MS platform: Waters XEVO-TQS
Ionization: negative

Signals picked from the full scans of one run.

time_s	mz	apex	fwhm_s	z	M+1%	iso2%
131	232.607	2.9e7	131	-	-	-
139	232.671	2.6e7	106	-	-	-
296	396.332	2.7e7	90	-	-	-
298	396.652	3.3e7	86	-	-	-
298	396.460	3.2e7	86	-	-	-
298	396.396	2.8e7	92	-	-	-
300	396.524	3.6e7	86	-	-	-
300	396.716	3.5e7	86	-	-	-
304	112.789	8.6e7	135	-	-	-
306	112.341	4.1e7	126	-	-	-
308	183.259	5.0e7	118	-	-	-
312	196.764	2.6e7	10	-	-	-
314	182.939	1.3e8	137	-	-	-
314	446.704	4.7e7	10	-	-	-
314	584.827	4.5e7	39	-	-	-
314	446.768	4.3e7	10	-	-	-
314	446.832	4.2e7	10	-	-	-
314	446.640	4.1e7	10	-	-	-
314	218.974	3.8e7	16	-	-	-
314	446.512	3.7e7	12	-	-	-
314	218.717	3.7e7	16	-	-	-
314	219.038	3.7e7	12	-	-	-
314	446.384	3.6e7	10	-	-	-
314	218.910	3.5e7	14	-	-	-
314	446.448	3.5e7	12	-	-	-
314	446.896	3.5e7	12	-	-	-
314	446.576	3.5e7	12	-	-	-
314	218.590	3.5e7	16	-	-	-
314	218.654	3.4e7	14	-	-	-
314	218.846	3.3e7	16	-	-	-
314	218.782	3.2e7	14	-	-	-
314	196.828	3.0e7	10	-	-	-
314	446.960	3.0e7	10	-	-	-
314	218.525	3.0e7	16	-	-	-
314	219.102	3.0e7	14	-	-	-
314	446.320	2.8e7	12	-	-	-
314	218.461	2.6e7	16	-	-	-
314	447.024	2.6e7	10	-	-	-
314	196.892	2.5e7	14	-	-	-
314	585.403	2.5e7	41	-	-	-
